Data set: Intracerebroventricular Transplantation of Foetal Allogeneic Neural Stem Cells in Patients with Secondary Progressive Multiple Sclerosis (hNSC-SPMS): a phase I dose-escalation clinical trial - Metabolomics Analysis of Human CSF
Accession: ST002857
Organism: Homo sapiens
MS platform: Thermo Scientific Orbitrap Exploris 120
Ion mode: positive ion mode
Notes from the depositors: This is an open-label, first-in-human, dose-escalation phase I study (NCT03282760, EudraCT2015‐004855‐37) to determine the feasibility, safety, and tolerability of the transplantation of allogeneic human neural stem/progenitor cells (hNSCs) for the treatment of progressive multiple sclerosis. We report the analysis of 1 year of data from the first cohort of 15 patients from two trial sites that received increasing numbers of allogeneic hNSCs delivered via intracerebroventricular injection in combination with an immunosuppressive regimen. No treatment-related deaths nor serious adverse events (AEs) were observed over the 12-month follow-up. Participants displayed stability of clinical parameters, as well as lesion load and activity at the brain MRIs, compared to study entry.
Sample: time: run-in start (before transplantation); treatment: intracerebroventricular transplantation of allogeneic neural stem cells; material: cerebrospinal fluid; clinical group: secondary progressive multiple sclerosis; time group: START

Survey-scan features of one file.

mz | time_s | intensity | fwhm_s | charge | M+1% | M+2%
101.0118 | 258 | 8.1e4 | 5 | - | - | -
156.1019 | 258 | 4.5e4 | 22 | - | - | -
73.0465 | 258 | 4.5e4 | 5 | - | - | -
365.1936 | 258 | 4.9e4 | 9 | - | - | -
333.5476 | 258 | 4.8e4 | 4 | - | - | -
68.9935 | 258 | 5.1e5 | 1 | - | - | -
98.0162 | 258 | 9.2e4 | 7 | - | - | -
391.1089 | 258 | 4.7e4 | 12 | - | - | -
115.9642 | 259 | 3.6e5 | 2 | - | - | -
247.4679 | 259 | 6.3e4 | 5 | - | - | -
90.5071 | 259 | 6.7e5 | 2 | - | - | -
112.5197 | 259 | 1.4e5 | 3 | - | - | -
234.6337 | 259 | 4.5e4 | 2 | - | - | -
78.5003 | 259 | 5.7e4 | 5 | - | - | -
113.0599 | 259 | 4.5e4 | 3 | - | - | -
127.9795 | 260 | 6.6e4 | 5 | - | - | -
160.9721 | 260 | 4.5e4 | 2 | - | - | -
99.5148 | 260 | 9.5e4 | 4 | - | - | -
119.5174 | 260 | 5.1e4 | 35 | - | - | -
115.0172 | 261 | 6.5e4 | 6 | - | - | -
236.9387 | 261 | 4.7e4 | 4 | - | - | -
90.5073 | 261 | 5.7e5 | 2 | - | - | -
98.0162 | 261 | 7.5e4 | 2 | - | - | -
86.0065 | 261 | 5.6e4 | 10 | - | - | -
467.1246 | 261 | 4.7e4 | 16 | - | - | -
261.4652 | 261 | 4.5e4 | 4 | - | - | -
119.0294 | 262 | 1.1e5 | 2 | - | - | -
97.9690 | 262 | 6.1e4 | 1 | - | - | -
77.0011 | 262 | 6.0e4 | 12 | - | - | -
183.1015 | 262 | 4.9e4 | 17 | - | - | -
68.9935 | 262 | 5.9e5 | 8 | - | - | -
125.5356 | 262 | 4.7e4 | 10 | - | - | -
243.1592 | 263 | 4.5e4 | 3 | - | - | -
112.5197 | 263 | 1.3e5 | 5 | - | - | -
156.9906 | 264 | 2.2e5 | 14 | - | - | -
102.5093 | 264 | 9.1e4 | 6 | - | - | -
114.5257 | 264 | 5.1e4 | 2 | - | - | -
98.0162 | 264 | 9.2e4 | 4 | - | - | -
191.0012 | 264 | 5.4e4 | 18 | - | - | -
104.5072 | 264 | 5.2e4 | 3 | - | - | -
225.2213 | 264 | 4.6e4 | 7 | - | - | -
143.9590 | 265 | 7.9e4 | 11 | - | - | -
486.1129 | 265 | 5.3e4 | 13 | - | - | -
102.0916 | 265 | 4.7e4 | 6 | - | - | -
170.4879 | 265 | 5.7e4 | 8 | - | - | -
112.5197 | 266 | 9.0e4 | 4 | - | - | -
111.5302 | 266 | 5.8e4 | 4 | - | - | -
114.0167 | 267 | 4.8e4 | 5 | - | - | -
195.0876 | 267 | 4.5e4 | 6 | - | - | -
119.0294 | 268 | 1.2e5 | 4 | - | - | -
129.0660 | 268 | 4.4e4 | 11 | - | - | -
657.2275 | 268 | 5.0e4 | 24 | - | - | -
334.0469 | 268 | 4.7e4 | 2 | - | - | -
156.0421 | 268 | 4.4e4 | 5 | - | - | -
99.5144 | 268 | 8.6e4 | 3 | - | - | -
68.9935 | 269 | 6.2e5 | 4 | - | - | -
119.0294 | 269 | 1.1e5 | 3 | - | - | -
296.5380 | 269 | 5.9e4 | 7 | - | - | -
109.5155 | 269 | 5.8e4 | 16 | - | - | -
147.9705 | 269 | 4.9e4 | 3 | - | - | -
98.0163 | 269 | 1.1e5 | 4 | - | - | -
68.9935 | 271 | 4.6e5 | 2 | - | - | -
584.2054 | 271 | 4.8e4 | 15 | - | - | -
113.0295 | 271 | 5.4e4 | 3 | - | - | -
73.0465 | 272 | 5.4e4 | 25 | - | - | -
115.0172 | 272 | 4.6e4 | 8 | - | - | -
115.9642 | 272 | 2.6e5 | 7 | - | - | -
119.0294 | 272 | 1.0e5 | 2 | - | - | -
257.2669 | 272 | 4.6e4 | 15 | - | - | -
98.0162 | 272 | 8.8e4 | 4 | - | - | -
111.5302 | 272 | 5.3e4 | 1 | - | - | -
88.0043 | 273 | 5.3e4 | 7 | - | - | -
112.5197 | 274 | 7.6e4 | 10 | - | - | -
138.4801 | 274 | 5.2e4 | 6 | - | - | -
120.5257 | 274 | 4.5e4 | 11 | - | - | -
90.5071 | 275 | 5.3e5 | 4 | - | - | -
235.9598 | 275 | 6.5e4 | 8 | - | - | -
243.1591 | 275 | 4.7e4 | 12 | - | - | -
87.5057 | 275 | 5.1e4 | 6 | - | - | -
143.9968 | 275 | 4.7e4 | 7 | - | - | -
249.5930 | 276 | 5.3e4 | 4 | - | - | -
119.0295 | 276 | 8.6e4 | 4 | - | - | -
169.1222 | 276 | 4.8e4 | 3 | - | - | -
77.0011 | 277 | 6.0e4 | 10 | - | - | -
151.0754 | 277 | 4.7e4 | 11 | - | - | -
539.1471 | 277 | 4.5e4 | 20 | - | - | -
113.0295 | 277 | 5.9e4 | 8 | - | - | -
201.1121 | 277 | 4.8e4 | 47 | - | - | -
89.0109 | 278 | 4.8e4 | 14 | - | - | -
167.1066 | 278 | 4.5e4 | 22 | - | - | -
98.0162 | 278 | 8.5e4 | 6 | - | - | -
111.0442 | 279 | 4.5e4 | 9 | - | - | -
125.5356 | 280 | 4.5e4 | 4 | - | - | -
69.0698 | 280 | 5.9e4 | 6 | - | - | -
298.0863 | 280 | 4.6e4 | 5 | - | - | -
181.9959 | 280 | 5.9e4 | 14 | - | - | -
73.0648 | 280 | 5.4e4 | 2 | - | - | -
98.0162 | 281 | 8.4e4 | 2 | - | - | -
90.5072 | 281 | 4.7e5 | 4 | - | - | -
160.9719 | 282 | 4.6e4 | 5 | - | - | -
101.0199 | 282 | 4.5e4 | 10 | - | - | -
112.5197 | 283 | 6.9e4 | 4 | - | - | -
119.0295 | 283 | 9.2e4 | 4 | - | - | -
229.1435 | 283 | 4.6e4 | 5 | - | - | -
98.0161 | 283 | 6.4e4 | 4 | - | - | -
120.5257 | 283 | 4.9e4 | 13 | - | - | -
78.5005 | 284 | 5.4e4 | 5 | - | - | -
90.5071 | 284 | 5.4e5 | 5 | - | - | -
109.5242 | 284 | 4.8e4 | 4 | - | - | -
242.9825 | 285 | 4.6e4 | 14 | - | - | -
98.0161 | 286 | 6.6e4 | 2 | - | - | -
631.1929 | 286 | 5.2e4 | 24 | - | - | -
98.0160 | 287 | 6.8e4 | 1 | - | - | -
71.0290 | 287 | 4.6e4 | 7 | - | - | -
87.5056 | 288 | 5.4e4 | 2 | - | - | -
112.5196 | 288 | 6.9e4 | 6 | - | - | -
88.0232 | 289 | 5.3e4 | 16 | - | - | -
112.5197 | 290 | 5.1e4 | 4 | - | - | -
119.0295 | 291 | 9.5e4 | 8 | - | - | -
298.0862 | 291 | 5.6e4 | 12 | - | - | -
102.5087 | 291 | 5.2e4 | 9 | - | - | -
148.9533 | 293 | 5.2e4 | 12 | - | - | -
235.9597 | 293 | 4.5e4 | 3 | - | - | -
191.0012 | 293 | 5.4e4 | 8 | - | - | -
83.0605 | 294 | 5.3e4 | 5 | - | - | -
90.5071 | 296 | 4.5e5 | 6 | - | - | -
98.0161 | 296 | 6.8e4 | 4 | - | - | -
86.5057 | 297 | 5.4e4 | 10 | - | - | -
